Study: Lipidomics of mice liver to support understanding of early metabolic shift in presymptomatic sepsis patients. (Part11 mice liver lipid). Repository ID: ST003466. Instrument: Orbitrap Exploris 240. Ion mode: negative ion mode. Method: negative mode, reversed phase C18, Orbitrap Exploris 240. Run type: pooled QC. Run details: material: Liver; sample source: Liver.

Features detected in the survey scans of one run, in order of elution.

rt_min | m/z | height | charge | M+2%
15.16 | 1493.947 | 8.0e4 | 1 | -
15.17 | 1421.949 | 2.0e5 | 1 | 41
15.20 | 607.328 | 1.0e5 | 1 | -
15.21 | 493.242 | 4.3e5 | 1 | 5
15.21 | 341.049 | 1.8e5 | 1 | -
15.21 | 723.478 | 8.8e4 | 2 | -
15.21 | 873.610 | 8.2e4 | 1 | -
15.21 | 502.138 | 7.4e4 | 1 | 76
15.22 | 219.845 | 1.1e5 | - | -
15.24 | 313.078 | 9.3e4 | - | -
15.25 | 223.028 | 4.4e5 | - | -
15.25 | 239.060 | 1.3e5 | - | -
15.27 | 1495.963 | 1.1e5 | 1 | 105
15.29 | 1473.980 | 4.5e5 | 1 | 43
15.42 | 1423.964 | 1.2e5 | 1 | 42
15.43 | 223.028 | 2.8e5 | - | -
15.44 | 1471.962 | 4.3e5 | 1 | -
15.47 | 1497.977 | 8.2e4 | 1 | -
15.49 | 1475.995 | 4.5e5 | 1 | 44
15.57 | 223.028 | 1.5e5 | - | -
15.65 | 1451.996 | 3.6e5 | 1 | 42
15.66 | 1473.978 | 1.2e5 | 1 | -
15.67 | 805.623 | 8.4e4 | 1 | -
15.68 | 1478.011 | 1.5e5 | 1 | 38
15.68 | 877.662 | 7.3e4 | - | -
16.32 | 640.839 | 9.6e4 | - | -
16.83 | 877.662 | 9.3e4 | 1 | -
16.85 | 491.359 | 1.9e5 | 1 | 9
16.85 | 919.708 | 1.1e5 | 1 | -
16.86 | 776.813 | 7.6e4 | - | -
16.87 | 572.852 | 1.2e5 | - | -
16.88 | 377.273 | 2.0e5 | 1 | -
16.99 | 352.912 | 8.0e4 | - | -
17.11 | 708.826 | 8.2e4 | - | -
18.29 | 230.900 | 8.3e4 | - | -
18.65 | 223.985 | 7.4e4 | - | -
18.86 | 311.169 | 3.0e5 | 1 | 7
18.87 | 277.184 | 8.6e4 | - | -
18.90 | 228.903 | 1.1e5 | - | -
19.20 | 393.171 | 1.1e5 | - | -
19.24 | 296.890 | 1.9e5 | - | -
19.35 | 297.153 | 1.4e5 | - | -
19.35 | 326.903 | 9.1e4 | - | -
19.36 | 391.897 | 1.3e5 | - | -
19.36 | 261.892 | 7.7e4 | - | -
19.38 | 299.919 | 1.6e5 | - | -
19.39 | 357.877 | 1.1e5 | - | -
19.48 | 366.875 | 8.0e4 | - | -
19.52 | 379.156 | 9.6e4 | - | -
19.52 | 313.880 | 7.7e4 | - | -
19.74 | 585.830 | 7.7e4 | - | -
19.82 | 325.906 | 8.1e4 | - | -
19.89 | 298.887 | 1.3e5 | - | -
19.89 | 255.922 | 1.2e5 | - | -
20.02 | 394.891 | 1.9e5 | - | -
20.02 | 326.904 | 1.3e5 | - | -
20.09 | 364.877 | 1.3e5 | - | -
20.12 | 500.852 | 1.6e5 | - | -
20.15 | 212.911 | 1.2e5 | - | -
20.21 | 204.940 | 8.3e4 | - | -
20.26 | 459.884 | 1.4e5 | - | -
20.29 | 333.938 | 3.2e5 | - | -
20.33 | 469.913 | 2.4e5 | - | -
20.41 | 393.894 | 8.5e4 | - | -
20.43 | 376.903 | 1.4e5 | - | -
20.45 | 704.814 | 1.5e5 | - | -
20.45 | 721.804 | 7.8e4 | - | -
20.46 | 537.901 | 2.3e5 | - | -
20.47 | 527.872 | 1.4e5 | - | -
20.48 | 323.909 | 1.7e5 | - | -
20.48 | 243.953 | 9.3e4 | - | -
20.49 | 663.846 | 1.4e5 | - | -
20.52 | 326.903 | 1.2e5 | - | -
20.55 | 595.859 | 1.6e5 | - | -
20.57 | 502.850 | 1.1e5 | - | -
20.65 | 329.085 | 7.4e4 | - | -
20.65 | 553.874 | 7.3e4 | - | -
20.68 | 394.891 | 2.1e5 | - | -
20.68 | 384.862 | 7.9e4 | - | -
20.76 | 731.833 | 1.3e5 | - | -
20.79 | 401.925 | 2.4e5 | - | -
20.82 | 458.867 | 8.7e4 | - | -
20.83 | 265.951 | 2.7e5 | - | -
20.93 | 231.932 | 2.5e5 | - | -
20.94 | 367.906 | 3.6e5 | - | -
20.94 | 425.865 | 8.8e4 | - | -
20.95 | 435.894 | 2.2e5 | - | -
20.95 | 432.865 | 1.3e5 | - | -
20.95 | 772.801 | 1.3e5 | - | -
20.95 | 376.952 | 8.2e4 | - | -
20.96 | 580.866 | 1.9e5 | - | -
20.96 | 240.929 | 1.8e5 | - | -
20.96 | 570.837 | 1.2e5 | - | -
20.96 | 706.812 | 9.9e4 | - | -
20.96 | 493.852 | 9.5e4 | - | -
20.96 | 434.862 | 9.3e4 | - | -
20.96 | 788.778 | 9.1e4 | - | -
20.96 | 629.828 | 8.6e4 | - | -
20.98 | 510.881 | 5.0e5 | - | -
20.98 | 442.894 | 4.8e5 | 1 | 32
20.98 | 374.906 | 4.1e5 | - | -
20.98 | 605.888 | 2.4e5 | - | -
20.98 | 308.916 | 2.1e5 | - | -
20.98 | 636.827 | 1.8e5 | - | -
20.98 | 568.840 | 1.7e5 | - | -
20.98 | 526.854 | 1.2e5 | - | -
20.98 | 638.824 | 1.1e5 | - | -
20.98 | 840.789 | 9.8e4 | - | -
20.98 | 720.789 | 7.6e4 | - | -
20.98 | 512.926 | 7.6e4 | - | -
20.99 | 646.856 | 4.9e5 | - | -
20.99 | 850.818 | 2.9e5 | 1 | 44
20.99 | 673.875 | 2.5e5 | - | -
20.99 | 512.878 | 1.9e5 | - | -
20.99 | 741.859 | 1.9e5 | - | -
20.99 | 809.847 | 1.6e5 | - | -
20.99 | 945.820 | 1.1e5 | - | -
20.99 | 842.788 | 1.0e5 | - | -
20.99 | 488.886 | 9.6e4 | - | -
20.99 | 800.805 | 8.7e4 | - | -
20.99 | 774.800 | 8.5e4 | - | -
20.99 | 910.773 | 8.1e4 | - | -
20.99 | 908.775 | 7.9e4 | - | -
21.00 | 782.830 | 4.2e5 | - | -
21.00 | 918.805 | 2.6e5 | - | -
21.00 | 503.881 | 2.0e5 | - | -
21.00 | 986.793 | 1.7e5 | - | -
21.00 | 648.853 | 1.7e5 | - | -
21.00 | 624.862 | 1.5e5 | - | -
21.00 | 920.806 | 1.4e5 | - | -
21.00 | 639.856 | 1.4e5 | - | -
21.00 | 556.874 | 1.3e5 | - | -
21.00 | 867.804 | 1.3e5 | - | -
21.00 | 352.912 | 1.3e5 | - | -
21.00 | 215.868 | 1.1e5 | - | -
21.00 | 571.868 | 1.0e5 | - | -
21.00 | 692.848 | 1.0e5 | - | -
21.00 | 915.797 | 9.7e4 | - | -
21.00 | 694.846 | 9.1e4 | - | -
21.00 | 1033.787 | 9.0e4 | - | -
21.00 | 778.813 | 8.9e4 | - | -
21.00 | 420.899 | 8.3e4 | - | -
21.00 | 705.819 | 7.5e4 | - | -
21.00 | 543.873 | 7.5e4 | - | -
21.01 | 928.835 | 4.6e5 | - | -
21.01 | 770.865 | 3.5e5 | 1 | 25
21.01 | 439.888 | 3.0e5 | - | -
21.01 | 507.876 | 2.2e5 | - | -
21.01 | 974.828 | 2.1e5 | - | -
21.01 | 1064.812 | 1.8e5 | - | -
21.01 | 784.829 | 1.8e5 | - | -
21.01 | 711.837 | 1.7e5 | - | -
21.01 | 643.850 | 1.7e5 | - | -
21.01 | 787.847 | 1.6e5 | 1 | -
21.01 | 828.823 | 1.6e5 | - | -
21.01 | 716.842 | 1.6e5 | - | -
21.01 | 1054.778 | 1.5e5 | - | -
21.01 | 936.780 | 1.4e5 | - | -
21.01 | 983.783 | 1.2e5 | - | -
21.01 | 1080.783 | 1.2e5 | - | -
21.01 | 760.836 | 1.2e5 | - | -
21.01 | 988.794 | 1.1e5 | - | -
21.01 | 732.816 | 1.1e5 | - | -
21.01 | 964.798 | 1.1e5 | - | -
21.01 | 557.833 | 9.7e4 | - | -
21.01 | 689.848 | 9.4e4 | - | -
21.01 | 1007.790 | 9.3e4 | - | -
21.01 | 621.861 | 9.1e4 | - | -
21.01 | 239.949 | 8.5e4 | - | -
21.01 | 1148.775 | 8.3e4 | - | -
21.01 | 284.925 | 7.5e4 | - | -
21.02 | 468.896 | 4.8e5 | - | -
21.02 | 702.877 | 4.5e5 | 1 | 18
21.02 | 498.915 | 4.4e5 | 1 | 19
21.02 | 876.822 | 4.0e5 | 1 | -
21.02 | 371.901 | 3.3e5 | - | -
21.02 | 249.978 | 3.1e5 | - | -
21.02 | 922.817 | 3.0e5 | 1 | -
21.02 | 203.087 | 3.0e5 | - | -
21.02 | 838.852 | 2.9e5 | 1 | -
21.02 | 996.823 | 2.7e5 | - | -
21.02 | 343.995 | 2.1e5 | - | -
21.02 | 906.841 | 1.9e5 | 1 | -
21.02 | 225.897 | 1.9e5 | - | -
21.02 | 870.804 | 1.8e5 | 1 | 56
21.02 | 1002.772 | 1.6e5 | 1 | -
21.02 | 779.825 | 1.5e5 | - | -
21.02 | 961.793 | 1.4e5 | - | -
21.02 | 620.846 | 1.3e5 | - | -
21.02 | 575.863 | 1.3e5 | - | -
21.02 | 912.789 | 1.2e5 | - | -
21.02 | 606.872 | 1.2e5 | - | -
21.02 | 960.783 | 1.2e5 | - | -
21.02 | 347.003 | 1.0e5 | - | -
21.02 | 227.495 | 1.0e5 | - | -
21.02 | 402.885 | 9.9e4 | - | -
21.02 | 762.835 | 8.9e4 | - | -
21.02 | 680.882 | 8.6e4 | - | -
21.02 | 775.832 | 7.7e4 | - | -
21.02 | 868.793 | 7.7e4 | 1 | -
